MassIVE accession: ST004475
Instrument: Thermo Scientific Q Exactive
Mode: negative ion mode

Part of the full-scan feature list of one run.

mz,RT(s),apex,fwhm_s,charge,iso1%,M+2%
191.056,87,4.0e4,5,-,-,-
224.032,87,3.8e4,7,-,-,-
173.995,87,3.7e4,3,-,-,-
167.037,87,3.4e4,14,-,-,-
333.091,88,2.3e5,5,-,-,-
171.831,88,1.7e5,10,-,-,-
138.890,88,1.5e5,6,-,-,-
194.956,88,1.1e5,17,-,-,-
214.988,88,8.6e4,13,-,-,-
330.919,88,8.1e4,13,-,-,-
162.905,88,7.3e4,11,-,-,-
210.842,88,7.1e4,9,-,-,-
188.035,88,6.0e4,20,-,-,-
239.013,88,5.9e4,12,-,-,-
236.799,88,4.9e4,3,-,-,-
208.845,88,4.8e4,11,-,-,-
179.860,88,4.3e4,3,-,-,-
154.934,88,3.9e4,14,-,-,-
192.049,88,1.6e5,5,-,-,-
168.914,88,1.1e5,19,-,-,-
246.008,88,1.0e5,13,-,-,-
369.068,88,8.1e4,3,-,-,-
368.247,88,7.1e4,10,-,-,-
178.859,88,7.0e4,8,-,-,-
152.937,88,6.3e4,17,-,-,-
97.965,88,5.3e4,6,-,-,-
250.048,88,5.2e4,5,-,-,-
154.966,88,4.6e4,5,-,-,-
221.067,88,4.0e4,15,-,-,-
275.046,88,3.8e4,12,-,-,-
326.111,88,3.0e4,10,-,-,-
168.832,89,2.0e5,15,-,-,-
227.023,89,1.3e5,9,-,-,-
130.957,89,1.1e5,12,-,-,-
173.004,89,7.5e4,13,-,-,-
162.772,89,7.2e4,9,-,-,-
276.978,89,6.9e4,8,-,-,-
159.906,89,6.5e4,4,-,-,-
319.056,89,6.1e4,8,-,-,-
210.931,89,5.5e4,15,-,-,-
170.829,89,5.3e4,8,-,-,-
125.024,89,4.4e4,2,-,-,-
317.059,89,4.4e4,7,-,-,-
97.041,89,4.3e4,10,-,-,-
88.040,89,3.9e4,18,-,-,-
132.954,90,4.2e4,14,-,-,-
152.884,90,1.0e5,19,-,-,-
251.945,90,4.5e4,12,-,-,-
154.881,90,4.3e4,12,-,-,-
792.531,90,4.2e4,13,-,-,-
177.092,90,3.6e4,41,-,-,-
195.724,91,1.2e5,4,-,-,-
199.897,91,7.6e4,11,-,-,-
160.908,91,5.2e4,7,-,-,-
162.906,91,5.1e4,8,-,-,-
816.531,91,1.0e5,14,1,68,-
194.906,91,5.0e4,13,-,-,-
253.217,91,4.1e4,15,-,-,-
162.031,91,2.9e4,16,-,-,-
130.996,92,2.6e5,12,-,-,-
144.870,92,1.4e5,20,-,-,-
177.077,92,4.0e4,5,-,-,-
197.958,92,7.4e4,16,-,-,-
129.006,93,7.8e4,31,-,-,-
132.886,93,5.1e4,14,-,-,-
213.186,93,3.0e4,26,-,-,-
179.035,93,3.0e4,12,-,-,-
169.017,94,6.6e4,25,-,-,-
160.914,94,4.2e4,10,-,-,-
128.933,94,3.4e4,8,-,-,-
122.061,94,3.2e4,16,-,-,-
146.867,94,1.5e5,19,-,-,-
170.911,94,6.9e4,17,-,-,-
249.027,94,6.3e4,16,-,-,-
82.954,94,4.7e4,19,-,-,-
148.864,94,4.6e4,15,-,-,-
250.019,94,3.7e4,10,-,-,-
198.954,96,2.7e5,18,-,-,-
128.892,97,1.8e5,17,-,-,-
130.889,97,1.7e5,17,-,-,-
252.942,97,1.4e5,17,-,-,-
141.070,97,2.5e5,5,-,-,-
199.954,97,3.8e4,11,-,-,-
118.005,97,2.8e4,32,-,-,-
160.778,99,4.6e4,5,-,-,-
158.871,99,4.0e4,16,-,-,-
165.056,100,3.2e4,25,-,-,-
140.964,101,1.9e5,6,-,-,-
197.720,101,7.1e4,5,-,-,-
195.724,101,5.7e4,5,-,-,-
99.009,102,7.5e4,19,-,-,-
155.108,103,3.0e4,41,-,-,-
130.017,103,3.2e4,13,-,-,-
82.030,106,1.0e5,26,-,-,-
195.723,107,4.8e4,7,-,-,-
120.987,108,4.1e4,35,-,-,-
93.021,108,3.0e4,21,-,-,-
299.829,108,3.5e4,12,-,-,-
259.816,109,2.4e5,10,-,-,-
193.979,109,8.7e4,13,-,-,-
